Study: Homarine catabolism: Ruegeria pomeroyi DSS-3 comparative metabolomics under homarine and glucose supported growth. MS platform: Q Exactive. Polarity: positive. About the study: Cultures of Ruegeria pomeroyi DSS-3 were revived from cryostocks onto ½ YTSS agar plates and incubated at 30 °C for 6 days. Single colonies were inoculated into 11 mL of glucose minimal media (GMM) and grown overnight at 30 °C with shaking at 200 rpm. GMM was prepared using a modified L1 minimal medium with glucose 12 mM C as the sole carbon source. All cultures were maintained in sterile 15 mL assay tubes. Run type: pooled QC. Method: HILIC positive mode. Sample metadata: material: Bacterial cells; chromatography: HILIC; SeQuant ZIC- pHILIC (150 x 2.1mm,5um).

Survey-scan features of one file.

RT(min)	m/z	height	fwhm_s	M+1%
1.53	273.148	4.4e4	16	-
1.53	460.311	4.3e4	13	-
1.53	73.040	4.3e4	3	-
1.53	159.065	3.8e4	10	-
1.53	124.087	3.7e4	2	-
1.53	125.107	3.4e4	7	-
1.53	136.021	3.2e4	2	-
1.53	179.162	3.1e4	2	-
1.53	195.138	9.6e4	14	-
1.53	366.212	6.5e4	8	-
1.53	332.186	5.7e4	18	-
1.53	230.211	4.3e4	17	-
1.53	471.263	3.9e4	6	-
1.53	286.201	3.7e4	13	-
1.53	207.138	3.1e4	11	-
1.53	185.153	2.9e4	3	-
1.54	412.254	4.3e4	2	-
1.54	306.170	3.6e4	3	-
1.54	309.246	3.6e4	2	-
1.54	251.164	3.4e4	9	-
1.54	309.173	3.4e4	2	-
1.54	272.222	3.3e4	4	-
1.54	360.180	3.3e4	5	-
1.54	368.243	2.7e4	3	-
1.54	289.201	9.3e4	15	-
1.54	247.165	4.0e4	6	-
1.54	504.336	3.9e4	13	-
1.54	227.200	3.6e4	7	-
1.54	191.128	3.6e4	5	-
1.54	233.117	3.3e4	3	-
1.54	301.143	3.1e4	3	-
1.54	354.212	7.0e4	14	-
1.54	123.081	6.7e4	18	-
1.54	216.159	4.3e4	11	-
1.54	334.149	3.4e4	5	-
1.54	422.238	3.4e4	2	-
1.54	472.348	2.9e4	3	-
1.55	370.280	5.1e4	15	-
1.55	249.185	3.7e4	18	-
1.55	330.190	2.8e4	2	-
1.56	181.122	6.7e4	8	-
1.56	294.227	3.0e4	4	-
1.56	151.131	3.0e4	2	-
1.56	363.212	8.0e4	10	-
1.56	346.222	7.1e4	15	-
1.56	95.086	6.5e4	35	-
1.56	233.175	4.9e4	7	-
1.56	408.187	4.5e4	10	-
1.56	191.164	4.1e4	10	-
1.56	105.070	4.0e4	12	-
1.56	247.132	3.8e4	3	-
1.56	243.138	3.3e4	2	-
1.56	322.201	2.9e4	2	-
1.56	412.181	2.9e4	2	-
1.56	256.190	2.8e4	1	-
1.56	442.265	2.8e4	1	-
1.56	232.119	2.5e4	4	-
1.56	152.047	2.3e4	2	-
1.57	177.054	1.3e5	18	-
1.57	223.096	1.3e5	15	-
1.57	293.138	1.2e5	16	-
1.57	249.169	1.1e5	10	-
1.57	396.223	9.6e4	15	-
1.57	239.128	7.3e4	11	-
1.57	101.060	6.9e4	13	-
1.57	327.257	6.1e4	14	-
1.57	213.148	6.1e4	14	-
1.57	370.243	5.4e4	13	-
1.57	225.148	5.0e4	12	-
1.57	221.154	4.6e4	10	-
1.57	231.178	4.2e4	12	-
1.57	440.212	3.6e4	13	-
1.57	109.065	3.1e4	15	-
1.57	354.248	1.3e5	21	-
1.57	310.221	1.2e5	14	-
1.57	323.189	9.3e4	10	-
1.57	304.175	6.4e4	6	-
1.57	190.050	6.4e4	17	-
1.57	211.133	5.3e4	14	-
1.57	442.228	4.4e4	16	-
1.57	171.138	4.4e4	14	-
1.57	229.199	4.0e4	12	-
1.57	125.096	3.9e4	13	-
1.57	197.153	3.6e4	13	-
1.57	623.309	3.1e4	2	-
1.57	222.143	1.3e5	14	-
1.57	400.290	1.1e5	16	-
1.57	351.220	6.5e4	11	-
1.57	356.264	4.4e4	15	-
1.57	414.269	4.4e4	15	-
1.57	356.191	4.3e4	8	-
1.57	235.169	3.9e4	15	-
1.57	400.254	3.7e4	5	-
1.57	97.040	3.3e4	6	-
1.57	251.148	2.8e4	3	-
1.57	259.133	2.7e4	3	-
1.58	316.190	4.7e4	3	-
1.58	211.169	4.5e4	20	-
1.58	360.217	2.6e4	2	-
1.58	310.185	6.2e4	13	-
1.58	246.170	4.7e4	17	-
1.58	139.123	3.7e4	43	-
1.58	112.051	3.4e4	3	-
1.58	199.169	3.4e4	4	-
1.58	329.174	2.8e4	2	-
1.59	264.180	5.1e4	14	-
1.59	226.159	3.4e4	42	-
1.59	283.169	3.4e4	2	-
1.59	454.228	3.0e4	2	-
1.59	153.091	5.0e4	15	-
1.59	274.201	3.7e4	6	-
1.59	276.144	8.3e4	11	-
1.59	259.117	6.2e4	12	-
1.59	228.069	4.6e4	13	-
1.59	213.112	3.7e4	9	-
1.59	133.101	2.8e4	2	-
1.59	323.225	2.8e4	1	-
1.60	266.196	7.7e4	10	-
1.60	185.117	4.2e4	11	-
1.60	214.143	4.2e4	2	-
1.60	461.278	4.2e4	10	-
1.60	208.169	3.1e4	13	-
1.60	192.175	2.8e4	4	-
1.60	179.143	2.4e4	3	-
1.60	115.076	1.2e5	17	-
1.60	163.075	9.8e4	16	-
1.60	312.165	7.3e4	13	-
1.60	386.274	4.9e4	13	-
1.60	233.174	3.4e4	5	-
1.60	564.358	3.3e4	14	-
1.60	612.323	3.0e4	3	-
1.61	202.144	4.6e4	14	-
1.61	205.122	3.8e4	12	-
1.61	376.196	2.4e4	2	-
1.61	327.141	1.0e5	10	-
1.61	100.048	9.7e4	17	-
1.61	173.081	6.1e4	7	-
1.61	97.065	5.5e4	21	-
1.61	318.155	4.8e4	12	-
1.61	229.086	4.7e4	6	-
1.61	192.138	4.4e4	16	-
1.61	307.186	4.0e4	5	-
1.61	253.179	3.7e4	12	-
1.61	183.138	3.5e4	10	-
1.61	193.159	3.5e4	13	-
1.61	268.139	3.4e4	3	-
1.61	93.022	3.3e4	36	-
1.61	273.253	3.1e4	11	-
1.61	105.034	3.0e4	2	-
1.61	173.117	2.8e4	3	-
1.61	191.091	2.5e4	4	-
1.62	229.107	1.4e5	15	-
1.62	296.206	1.1e5	14	-
1.62	211.096	1.0e5	12	-
1.62	288.152	8.2e4	10	-
1.62	305.159	7.1e4	11	-
1.62	444.316	4.2e4	15	-
1.62	372.258	4.1e4	14	-
1.62	474.327	3.8e4	8	-
1.62	368.191	3.5e4	12	-
1.62	136.021	3.2e4	26	-
1.62	366.201	2.6e4	1	-
1.62	585.295	2.5e4	1	-
1.62	482.223	2.5e4	2	-
1.62	277.128	1.3e5	8	-
1.62	217.107	1.2e5	11	-
1.62	299.110	1.2e5	7	-
1.62	207.159	1.1e5	9	-
1.62	209.153	6.6e4	21	-
1.62	91.055	6.3e4	25	-
1.62	221.149	5.1e4	10	-
1.62	348.165	3.9e4	9	-
1.62	188.128	3.7e4	7	-
1.62	150.027	3.7e4	12	-
1.62	139.112	3.5e4	5	-
1.62	540.301	3.5e4	3	-
1.62	199.169	3.2e4	2	-
1.62	390.265	2.9e4	2	-
1.62	263.127	2.8e4	6	-
1.62	158.154	1.4e5	13	-
1.62	342.248	7.7e4	11	-
1.62	151.112	5.1e4	16	-
1.62	171.101	3.4e4	9	-
1.63	473.264	2.9e4	3	-
1.63	268.212	2.4e4	2	-
1.63	370.207	1.2e5	11	-
1.63	224.185	5.8e4	11	-
1.63	289.248	3.5e4	6	-
1.63	187.126	2.9e4	3	-
1.64	205.107	1.1e5	11	-
1.64	346.186	3.1e4	13	-
1.64	334.149	2.6e4	3	-
1.64	322.149	1.1e5	12	-
1.64	111.081	4.1e4	18	-
1.64	98.072	3.7e4	5	-
1.64	262.165	3.3e4	6	-
1.64	143.086	3.0e4	4	-
1.64	231.122	2.7e4	8	-
1.64	112.051	2.5e4	2	-
1.65	149.060	9.8e4	12	-
